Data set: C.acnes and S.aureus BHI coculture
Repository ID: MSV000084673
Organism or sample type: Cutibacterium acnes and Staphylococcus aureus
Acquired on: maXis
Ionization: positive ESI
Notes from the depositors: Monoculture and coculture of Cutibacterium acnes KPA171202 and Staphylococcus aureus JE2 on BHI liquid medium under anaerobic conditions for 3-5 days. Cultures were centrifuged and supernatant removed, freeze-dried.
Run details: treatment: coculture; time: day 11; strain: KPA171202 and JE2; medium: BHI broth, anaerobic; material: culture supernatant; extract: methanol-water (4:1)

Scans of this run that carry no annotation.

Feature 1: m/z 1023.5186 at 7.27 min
136.0732[32];
212.0985[35];
215.1380[38];
217.1162[30];
229.1179[38];
229.1528[49];
230.1116[47];
244.1293[74];
245.1137[75];
344.1892[47];
383.2272[91];
384.2384[46];
428.2053[35];
455.2664[27];
496.2654[27];
512.1995[27];
540.1732[42];
825.4349[27];
827.4312[53];
910.4290[50];
1021.3993[32];
1023.5168[999]

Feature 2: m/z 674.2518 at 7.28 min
120.0811[100];
136.0726[66];
157.0973[130];
183.1481[199];
185.0915[372];
203.1043[74];
211.1426[134];
229.1538[225];
230.1597[66];
235.0906[275];
244.1292[109];
245.0809[64];
245.1161[75];
258.0482[58];
314.1296[58];
321.1694[172];
325.1263[187];
332.1465[999];
333.1462[166];
349.1683[83];
353.1250[183];
411.1447[70]

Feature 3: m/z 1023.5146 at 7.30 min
230.1592[42];
243.1333[28];
244.1303[48];
245.1172[66];
252.1380[26];
279.1375[27];
326.2045[43];
344.1831[28];
372.1948[26];
376.1844[28];
383.2277[73];
384.2267[53];
440.2617[34];
533.1859[30];
540.1742[26];
583.3249[41];
696.2258[35];
827.4214[42];
828.4277[27];
910.4427[42];
911.4421[41];
1023.5146[999]

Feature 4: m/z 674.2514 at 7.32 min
157.0995[160];
183.1477[96];
185.0925[265];
201.1209[70];
203.0996[64];
211.1468[174];
217.0822[70];
223.1057[63];
226.1282[54];
227.1082[92];
229.1523[113];
235.0932[407];
244.1247[99];
245.0756[64];
258.0505[125];
314.1348[149];
315.1128[75];
321.1725[82];
325.1322[133];
332.1464[999];
333.1482[100];
353.1249[78]

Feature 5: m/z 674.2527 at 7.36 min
121.0847[49];
136.0765[53];
147.0791[58];
157.0977[172];
183.1486[131];
185.0909[493];
186.0909[73];
211.1437[203];
215.1367[54];
217.0828[47];
235.0905[255];
244.1308[174];
245.1158[48];
274.1025[50];
314.1328[68];
325.1303[150];
332.1455[999];
333.1504[182];
343.1152[65];
353.1225[51];
360.1945[54];
382.1674[49]

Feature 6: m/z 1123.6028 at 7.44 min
227.1016[147];
247.1270[147];
295.1656[657];
314.1853[158];
344.1819[939];
345.1831[280];
392.2166[729];
393.2195[217];
454.2301[228];
455.2631[130];
472.2373[449];
473.2433[158];
511.2913[328];
512.2943[153];
539.2853[947];
540.2887[350];
583.3238[522];
584.3280[205];
652.3665[999];
653.3726[364];
780.4313[471];
781.4254[219]

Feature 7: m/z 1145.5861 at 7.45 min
120.0826[24];
229.1515[40];
244.1314[24];
245.1098[71];
332.1458[25];
344.1806[63];
345.1784[48];
360.1951[28];
407.2083[23];
437.2130[25];
454.2177[26];
539.2610[24];
540.2791[47];
580.2808[25];
583.3257[53];
652.3737[30];
653.3753[30];
660.2785[30];
781.4500[26];
793.3690[24];
1142.4678[30];
1145.5854[999]

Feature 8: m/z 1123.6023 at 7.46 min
227.1018[127];
229.1188[93];
295.1661[449];
296.1673[157];
314.1887[149];
344.1800[612];
345.1875[83];
392.2180[595];
393.2223[116];
454.2310[142];
455.2659[146];
472.2374[389];
473.2463[118];
511.2969[267];
539.2840[999];
540.2878[356];
583.3204[410];
584.3244[183];
652.3694[864];
653.3752[279];
780.4283[175];
781.4355[107]

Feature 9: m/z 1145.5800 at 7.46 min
203.1058[50];
229.1592[66];
244.1292[55];
245.1154[77];
279.0711[40];
344.1812[82];
345.1722[48];
455.2211[42];
472.2381[57];
498.1886[45];
563.2784[45];
574.2761[46];
575.2493[55];
583.3187[49];
604.2607[45];
653.3732[81];
696.2191[44];
823.4128[58];
1029.4392[52];
1046.4928[46];
1141.5557[44];
1145.5861[999]

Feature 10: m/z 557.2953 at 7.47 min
98.0605[137];
120.0787[129];
130.0548[116];
194.1152[86];
227.1080[145];
229.0907[90];
229.1549[304];
230.1587[107];
240.1360[85];
244.1256[112];
245.1120[85];
254.1261[109];
263.1365[999];
264.1383[210];
288.1422[77];
295.1223[85];
295.1651[164];
296.1654[92];
360.1926[472];
361.1913[115];
362.1751[87];
408.1633[93]

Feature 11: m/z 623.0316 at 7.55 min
287.9516[36];
289.9437[40];
331.9537[101];
333.9479[37];
351.9588[75];
353.9561[37];
393.9717[186];
413.9765[124];
415.9737[137];
455.9872[165];
457.9822[70];
475.9940[214];
477.9905[353];
540.0062[873];
541.0065[123];
558.0169[288];
559.0166[37];
623.0323[999]

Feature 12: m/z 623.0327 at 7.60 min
125.9900[46];
289.9437[62];
290.9276[47];
329.9580[47];
331.9541[101];
351.9605[88];
353.9552[52];
373.9629[43];
393.9708[229];
395.9661[54];
413.9764[134];
415.9719[142];
455.9875[176];
457.9822[82];
475.9950[266];
477.9894[384];
478.9908[50];
540.0059[999];
541.0085[102];
558.0179[322];
559.0202[54];
623.0317[877]

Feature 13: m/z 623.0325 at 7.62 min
269.9384[52];
287.9480[44];
289.9442[69];
291.9390[55];
329.9588[52];
331.9538[151];
351.9594[93];
353.9541[60];
393.9704[201];
395.9684[44];
413.9758[163];
415.9728[168];
455.9869[214];
457.9842[64];
475.9930[271];
477.9893[408];
478.9831[46];
540.0065[999];
541.0103[129];
558.0165[410];
623.0322[889]

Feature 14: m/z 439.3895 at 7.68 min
154.1595[89];
166.0840[51];
182.0446[92];
188.1420[74];
207.1117[86];
209.1208[64];
213.0648[108];
247.2438[95];
260.1193[50];
265.2525[379];
266.2541[51];
280.1404[110];
282.2750[111];
291.1745[50];
329.1536[60];
334.3238[48];
336.3228[80];
337.3272[64];
380.3119[999];
381.3178[151];
437.1892[182];
439.3868[680]

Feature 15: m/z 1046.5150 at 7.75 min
152.0526[68];
211.1413[87];
227.0981[72];
229.1560[209];
240.0963[65];
244.1364[99];
245.1108[234];
255.0956[94];
314.1742[72];
326.1737[68];
344.1883[70];
428.2090[68];
440.2499[71];
501.1918[62];
517.2158[79];
583.3228[76];
584.3306[76];
595.3237[68];
652.2578[69];
692.3705[110];
797.3802[68];
1046.5167[999]

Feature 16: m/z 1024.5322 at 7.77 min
131.1175[88];
245.1105[302];
295.1654[787];
296.1677[125];
314.1871[104];
342.1774[162];
355.1602[209];
356.1600[208];
373.1711[336];
392.2161[995];
393.2211[234];
455.2624[160];
486.2691[115];
511.2926[263];
539.2855[999];
540.2856[429];
583.3232[495];
584.3289[273];
652.3672[650];
653.3795[250];
654.3775[130];
780.4304[195]

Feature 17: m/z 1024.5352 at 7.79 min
245.1124[544];
246.1190[111];
295.1644[769];
296.1687[125];
314.1829[183];
355.1704[112];
356.1477[114];
373.1750[268];
374.1726[159];
392.2188[948];
393.2193[203];
455.2614[175];
486.2618[114];
511.2891[227];
539.2847[999];
540.2892[345];
541.2841[93];
583.3246[347];
584.3260[156];
652.3690[551];
653.3818[275];
827.4305[152]

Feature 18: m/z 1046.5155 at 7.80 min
147.0755[36];
227.1017[25];
229.1559[39];
230.1088[47];
244.1292[29];
245.1184[72];
246.1135[41];
273.1044[34];
286.1843[27];
295.1639[31];
310.1415[29];
311.1700[32];
405.2061[29];
412.1768[27];
413.1956[26];
440.2395[25];
455.2430[25];
541.2883[35];
542.2216[25];
568.2107[25];
583.3237[30];
1046.5188[999]

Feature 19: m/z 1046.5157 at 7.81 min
183.1530[21];
229.1556[69];
230.1173[22];
244.1296[37];
245.1120[42];
261.1232[31];
292.1352[24];
295.1686[22];
303.0954[23];
306.0056[22];
306.1215[23];
442.1717[22];
539.2917[34];
583.3168[33];
584.3270[24];
605.2706[21];
658.2495[24];
683.4031[29];
689.2860[27];
818.3527[22];
917.4726[36];
1046.5148[999]

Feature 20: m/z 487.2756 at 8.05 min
127.0704[80];
155.1163[203];
170.0573[296];
175.1180[72];
176.1166[69];
181.0956[131];
182.0439[91];
191.1198[80];
208.1084[79];
232.9936[76];
239.1709[161];
242.0630[72];
244.1326[69];
255.1209[65];
269.1236[66];
285.0909[73];
285.1823[999];
286.1794[96];
298.1807[80];
324.2052[67];
383.1563[72];
444.3457[105]

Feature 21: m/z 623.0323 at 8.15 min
289.9427[79];
290.9290[48];
329.9579[46];
331.9526[80];
351.9614[77];
353.9552[59];
393.9705[208];
413.9771[168];
415.9713[134];
455.9862[193];
457.9808[68];
475.9925[193];
477.9879[421];
478.9876[49];
540.0059[999];
541.0064[122];
558.0162[355];
559.0189[55];
623.0305[939]

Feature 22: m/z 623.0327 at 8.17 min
269.9363[54];
287.9453[44];
289.9428[61];
291.9386[57];
331.9544[118];
333.9501[62];
351.9623[106];
353.9575[52];
373.9621[58];
393.9713[265];
413.9769[147];
415.9736[147];
455.9886[207];
457.9852[58];
475.9947[197];
477.9898[384];
478.9915[49];
540.0078[999];
541.0121[117];
558.0179[387];
559.0193[45];
623.0333[945]

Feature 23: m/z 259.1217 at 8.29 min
119.0489[57];
125.0243[53];
136.0729[61];
164.0450[62];
167.0717[51];
168.0787[77];
168.1383[52];
174.9759[62];
181.0800[70];
184.1002[60];
188.0661[54];
195.0140[56];
200.0546[60];
205.0712[57];
211.0500[61];
214.1393[70];
215.0862[75];
229.0590[91];
244.1002[131];
259.1225[999]

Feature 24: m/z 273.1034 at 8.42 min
98.0604[45];
103.0520[79];
112.1123[44];
125.0697[81];
126.0535[79];
140.0496[132];
148.0888[83];
167.0617[530];
168.0718[81];
169.0722[52];
182.0775[46];
184.0717[81];
185.0405[55];
185.0698[999];
186.0724[176];
189.1133[68];
213.0627[61];
227.0587[44];
229.1362[77];
247.1200[71];
271.0902[80];
273.1005[300]

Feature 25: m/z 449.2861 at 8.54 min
120.0781[45];
145.1004[52];
148.1122[45];
159.1194[75];
166.0838[43];
170.0567[43];
175.1472[57];
191.1392[48];
207.0522[173];
208.0395[49];
229.1614[45];
230.1117[63];
238.1362[45];
275.1122[94];
289.0875[53];
304.1187[48];
311.2422[45];
339.2604[49];
414.2994[53];
447.2254[44];
447.3015[53];
449.2849[999]

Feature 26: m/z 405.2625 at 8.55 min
95.0478[68];
115.0555[48];
120.0889[60];
167.0613[47];
171.0097[114];
179.0424[66];
182.1012[64];
185.0917[57];
193.1033[54];
210.0797[67];
213.1244[68];
223.0652[131];
225.0431[316];
226.0458[65];
228.0223[53];
245.0982[47];
252.1355[56];
285.0093[48];
288.1476[56];
293.1287[47];
299.0571[201];
405.2619[999]

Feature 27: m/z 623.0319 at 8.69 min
287.9460[64];
289.9428[57];
329.9586[48];
331.9543[101];
351.9614[110];
353.9562[54];
373.9656[54];
391.9781[46];
393.9698[213];
395.9663[51];
413.9757[143];
415.9711[151];
455.9873[216];
457.9836[56];
475.9948[223];
477.9884[385];
478.9848[48];
540.0064[999];
541.0082[116];
558.0170[297];
559.0214[54];
623.0313[979]

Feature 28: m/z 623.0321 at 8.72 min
269.9389[41];
287.9459[49];
289.9429[52];
290.9290[44];
329.9548[42];
331.9538[110];
351.9610[69];
393.9707[217];
395.9691[42];
413.9766[152];
415.9737[108];
455.9867[206];
457.9886[47];
475.9946[269];
477.9896[417];
478.9918[52];
540.0059[999];
541.0051[114];
558.0157[360];
559.0225[47];
623.0313[960]

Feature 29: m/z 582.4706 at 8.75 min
102.0915[61];
115.0363[74];
123.1130[99];
155.0427[44];
165.0468[45];
182.0473[55];
207.0473[63];
219.1150[51];
238.1238[68];
242.1196[54];
270.9811[57];
285.1499[73];
287.1471[50];
311.2984[287];
325.0592[46];
328.3397[65];
368.3492[999];
369.3565[234];
394.3742[65];
450.1217[67];
451.1974[51];
558.0054[119]

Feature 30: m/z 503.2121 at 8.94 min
120.0802[62];
130.0666[90];
146.0667[75];
149.0250[59];
154.0848[71];
183.0935[302];
184.0747[675];
185.0748[60];
185.1053[90];
197.1275[58];
199.1097[62];
229.0974[999];
230.1016[196];
255.1453[71];
257.0920[107];
265.1400[58];
271.0881[81];
291.2262[71];
357.2018[58];
444.3553[117];
461.2774[68];
485.3129[70]

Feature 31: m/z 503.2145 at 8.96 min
115.0578[64];
130.0509[101];
146.0583[83];
183.0930[272];
184.0751[559];
185.0737[101];
188.0707[146];
199.1064[56];
211.1227[59];
227.1008[57];
229.0971[999];
229.1656[65];
230.1024[257];
244.1273[65];
257.0926[64];
269.1110[61];
283.1464[62];
289.1815[78];
311.1314[90];
461.2760[107];
500.2868[57];
503.2130[78]

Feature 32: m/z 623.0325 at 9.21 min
125.9918[59];
269.9370[43];
287.9482[46];
289.9434[88];
329.9600[43];
331.9535[118];
351.9588[87];
353.9550[46];
393.9721[231];
395.9667[45];
413.9752[150];
415.9740[144];
455.9871[229];
457.9820[76];
475.9947[208];
477.9887[405];
478.9876[51];
540.0054[999];
541.0087[113];
558.0180[379];
559.0186[55];
623.0328[952]

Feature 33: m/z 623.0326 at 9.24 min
269.9374[40];
289.9416[52];
290.9271[40];
291.9383[43];
331.9536[121];
333.9490[41];
351.9607[84];
373.9647[41];
393.9706[206];
413.9756[140];
415.9726[129];
455.9885[173];
457.9848[52];
475.9934[244];
477.9907[388];
478.9905[51];
540.0062[999];
541.0120[113];
558.0175[329];
623.0320[930]

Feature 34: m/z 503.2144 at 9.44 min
130.0587[56];
156.0767[43];
183.0910[326];
184.0751[517];
185.0812[81];
188.0688[78];
197.1664[45];
199.1083[48];
227.0220[42];
229.0964[999];
230.0992[148];
244.1292[51];
255.1502[59];
283.1439[45];
461.2802[92];
485.3113[53]

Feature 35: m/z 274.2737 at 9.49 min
96.0439[73];
101.0789[53];
106.0880[100];
117.0720[62];
122.0637[51];
128.0514[51];
155.0629[52];
156.0803[79];
183.1205[63];
184.0793[70];
189.1037[83];
211.1337[63];
229.1261[95];
230.1328[58];
230.2490[57];
231.1344[126];
235.1484[54];
254.2426[83];
256.2627[139];
257.1089[55];
272.1161[52];
274.2749[999]

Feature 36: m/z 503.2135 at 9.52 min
183.0901[156];
184.0760[553];
185.0771[70];
188.0733[40];
225.1279[52];
227.1084[72];
229.0966[999];
230.0998[137];
257.0915[107];
334.2533[46];
461.2682[58];
462.2703[43];
485.3107[74]

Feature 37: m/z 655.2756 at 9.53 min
111.0437[42];
112.0778[47];
169.1330[46];
181.1264[51];
183.1479[55];
185.1691[50];
197.1264[59];
198.0736[44];
213.1594[68];
229.1135[87];
229.1577[47];
230.0553[44];
244.1319[74];
245.1332[47];
252.1511[55];
259.1661[103];
260.1741[49];
264.0838[46];
281.1495[44];
333.1755[46];
653.2922[90];
655.2753[999]

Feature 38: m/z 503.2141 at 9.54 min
130.0621[52];
146.0596[43];
156.0812[74];
183.0923[250];
184.0752[744];
185.0780[102];
188.0677[185];
199.0946[45];
213.1130[44];
229.0978[999];
230.1032[240];
242.0852[42];
257.0905[59];
283.1440[60];
315.0913[40];
444.3521[44];
461.2744[92];
485.3181[42];
501.2901[50];
501.3626[52]

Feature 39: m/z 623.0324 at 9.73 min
287.9484[42];
289.9433[63];
290.9261[44];
291.9368[42];
329.9594[44];
331.9536[116];
333.9489[44];
351.9597[86];
353.9548[56];
393.9697[211];
395.9666[46];
413.9756[151];
415.9731[131];
455.9867[192];
457.9819[61];
475.9939[228];
477.9888[380];
478.9851[44];
540.0062[999];
541.0078[106];
558.0170[323];
623.0309[981]

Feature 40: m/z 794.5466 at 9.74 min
132.1006[197];
439.2048[76];
495.2649[699];
496.2694[171];
497.2762[59];
551.3310[881];
552.3361[392];
553.3419[83];
607.3932[999];
608.3937[357];
609.3914[106];
663.4521[697];
664.4555[324];
665.4581[101]

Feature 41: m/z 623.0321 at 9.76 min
269.9384[41];
289.9436[67];
331.9532[128];
351.9594[76];
353.9533[45];
393.9701[224];
395.9698[43];
413.9773[147];
415.9741[127];
455.9878[183];
457.9834[63];
475.9937[216];
477.9902[352];
478.9885[48];
540.0066[999];
541.0089[122];
558.0163[350];
559.0215[46];
623.0325[909]

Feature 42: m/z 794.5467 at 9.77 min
132.1017[232];
133.1040[55];
136.0604[51];
439.2030[142];
495.2656[705];
496.2678[158];
551.3282[999];
552.3318[341];
553.3343[92];
607.3920[943];
608.3951[401];
609.3900[88];
663.4523[666];
664.4542[288];
665.4571[107]

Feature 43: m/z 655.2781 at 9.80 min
132.1020[20];
185.1687[30];
187.1193[22];
213.1594[23];
244.1288[126];
245.1314[35];
250.0531[25];
269.1590[23];
272.1734[25];
279.0456[21];
304.1073[22];
323.1457[23];
328.0921[20];
333.1945[26];
415.1150[25];
465.3324[20];
476.1721[19];
477.1950[24];
566.2659[32];
595.2644[21];
596.2715[37];
655.2775[999]

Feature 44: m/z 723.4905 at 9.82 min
439.2029[109];
495.2666[559];
496.2692[155];
551.3268[490];
552.3311[218];
553.3345[51];
607.3903[415];
608.3918[142];
663.4520[212];
664.4526[71];
685.4352[999];
686.4395[267]

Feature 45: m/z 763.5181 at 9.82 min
97.0768[49];
98.0715[92];
101.0695[999];
101.1091[54];
102.0758[62];
102.0916[233];
103.1213[48];
104.1222[45];
125.0623[61];
147.0795[75];
244.1278[71];
244.1634[62];
383.1477[42];
397.2498[48];
439.1931[44];
495.2751[89];
496.2716[43];
551.3278[143];
552.3247[57];
607.3898[86];
608.3965[94];
663.4541[50]

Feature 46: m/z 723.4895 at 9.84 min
439.2027[85];
495.2654[513];
496.2696[179];
551.3280[519];
552.3329[177];
553.3351[43];
607.3924[446];
608.3921[182];
609.3969[49];
663.4532[213];
664.4622[76];
685.4362[999];
686.4395[250]

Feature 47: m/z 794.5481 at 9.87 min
132.1010[222];
439.2029[110];
495.2650[759];
496.2699[281];
551.3265[999];
552.3307[343];
553.3351[56];
607.3903[951];
608.3937[360];
609.3955[69];
663.4534[533];
664.4544[258];
665.4587[82]

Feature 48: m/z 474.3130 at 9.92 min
130.0519[41];
132.1008[51];
174.0305[62];
250.0627[421];
251.0644[41];
306.1258[948];
307.1262[155];
362.1878[999];
363.1908[142];
418.2498[122]

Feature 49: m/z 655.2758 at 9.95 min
120.0827[17];
125.0838[18];
147.0802[28];
179.0770[16];
181.0592[18];
194.1047[16];
199.0824[16];
213.1559[22];
229.1503[23];
244.1293[67];
268.0836[21];
268.1465[18];
282.2857[21];
297.1180[31];
298.1233[16];
305.1218[18];
312.3041[21];
523.2288[18];
566.2718[22];
596.2622[29];
653.2469[24];
655.2764[999]

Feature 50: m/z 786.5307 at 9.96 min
105.0718[47];
120.1016[75];
124.0870[999];
125.0788[411];
126.0755[41];
241.0937[43];
489.2724[43];
495.2599[242];
496.2634[52];
551.3242[150];
552.3274[189];
607.3970[185];
608.4015[70];
663.4580[144];
664.4461[79];
678.2382[45]

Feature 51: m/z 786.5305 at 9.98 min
123.0924[54];
124.0862[999];
125.0775[252];
126.0806[78];
495.2566[128];
496.2650[53];
551.3292[162];
552.3350[46];
607.3900[121];
608.4078[75];
609.3911[46];
663.4577[71]

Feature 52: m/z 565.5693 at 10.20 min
195.1056[40];
237.1174[41];
247.1112[41];
273.0914[42];
281.2987[212];
282.2794[893];
283.2803[150];
284.2868[43];
291.1321[84];
299.3025[162];
300.3050[65];
309.3224[148];
310.3108[999];
311.3111[320];
327.3409[135];
563.3766[48]

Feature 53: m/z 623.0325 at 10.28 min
289.9407[60];
331.9532[99];
351.9626[92];
373.9652[40];
393.9705[194];
395.9685[54];
413.9760[154];
415.9711[152];
455.9867[225];
457.9816[61];
475.9941[220];
477.9889[355];
478.9836[47];
540.0062[999];
541.0084[135];
558.0170[307];
559.0190[46];
623.0324[997]

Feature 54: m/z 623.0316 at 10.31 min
269.9377[38];
289.9430[59];
290.9258[38];
331.9527[97];
351.9596[86];
353.9553[54];
393.9698[193];
395.9666[39];
413.9749[122];
415.9716[143];
455.9861[161];
457.9831[58];
475.9952[192];
477.9885[387];
540.0056[951];
541.0117[111];
558.0175[333];
623.0316[999]

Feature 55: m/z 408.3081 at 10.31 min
97.0646[46];
108.0435[87];
122.0596[58];
123.0631[49];
150.0878[83];
151.0886[47];
164.1023[223];
166.0888[47];
171.0128[92];
178.1238[202];
179.1236[45];
191.0863[46];
192.1355[135];
206.1524[197];
207.1509[45];
248.1608[137];
250.1773[999];
251.1771[78];
266.1716[417];
267.1720[55];
317.2324[45];
391.1249[45]

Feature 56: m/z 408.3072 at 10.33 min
108.0427[96];
122.0569[85];
136.0715[128];
150.0871[187];
164.1047[234];
167.0672[87];
171.0104[66];
178.1205[177];
179.1257[81];
206.1518[151];
221.1727[107];
224.1301[84];
235.1098[89];
248.1583[133];
250.1782[999];
251.1801[195];
266.1726[544];
349.1946[83];
362.1611[115];
363.1492[82];
364.1747[65];
364.2181[67]

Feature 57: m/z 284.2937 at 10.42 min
95.0220[46];
100.0784[37];
112.0765[63];
114.0910[63];
122.0235[37];
124.0761[36];
125.0606[49];
134.0988[34];
141.0940[36];
167.0877[37];
168.1011[101];
198.1006[34];
200.0725[42];
207.1513[44];
210.1183[45];
225.1630[117];
226.1413[54];
238.1146[61];
239.1108[54];
245.1132[43];
282.2740[39];
284.2944[999]

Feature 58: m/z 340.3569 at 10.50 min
107.0861[76];
109.1038[43];
110.0932[48];
111.0810[46];
111.1150[72];
112.1263[52];
119.0732[42];
134.0934[68];
150.1093[48];
173.0664[44];
181.0928[42];
190.0581[49];
190.1599[42];
241.2337[45];
266.1849[54];
267.1905[112];
277.0826[49];
281.1470[44];
294.1609[48];
295.1359[58];
338.2853[799];
340.3564[999]

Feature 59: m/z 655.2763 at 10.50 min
136.0580[21];
167.0811[20];
175.0320[23];
196.0879[24];
214.1364[20];
221.1743[37];
233.0420[26];
244.1254[37];
245.1108[20];
268.0745[37];
281.2895[38];
282.2780[330];
283.2834[69];
293.1064[23];
299.3024[105];
300.3096[36];
360.0871[20];
370.0809[22];
566.2623[21];
609.2744[33];
653.2997[22];
655.2766[999]

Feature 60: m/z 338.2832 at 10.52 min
100.0746[18];
102.0905[24];
120.0797[31];
132.0757[16];
134.0947[225];
135.0957[20];
154.0476[16];
158.0592[16];
158.1576[17];
180.1026[20];
200.2015[18];
207.0847[17];
220.0851[20];
234.1117[17];
245.2232[17];
266.1908[29];
267.1967[58];
273.1014[23];
279.1649[25];
294.1669[35];
295.1680[22];
338.2834[999]

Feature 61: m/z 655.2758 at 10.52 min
111.0711[30];
120.1050[35];
182.1524[29];
213.0229[30];
237.1172[43];
239.0819[47];
245.1151[28];
270.0456[39];
281.2972[101];
282.2785[347];
283.2824[65];
284.2867[50];
299.3026[118];
310.2112[48];
313.2685[32];
393.1330[32];
537.5381[33];
544.2218[28];
595.2456[37];
596.2732[43];
653.4074[42];
655.2760[999]

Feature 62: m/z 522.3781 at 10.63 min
132.1004[130];
149.0220[999];
150.0245[48];
167.0320[107]

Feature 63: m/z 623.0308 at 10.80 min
125.9933[49];
289.9424[75];
290.9278[40];
311.9482[61];
331.9542[111];
333.9476[59];
351.9600[114];
371.9722[52];
393.9707[229];
395.9673[44];
413.9742[162];
415.9725[159];
455.9900[236];
457.9833[59];
475.9973[239];
477.9892[370];
478.9893[64];
494.0109[42];
540.0051[999];
541.0046[109];
558.0160[360];
623.0316[929]
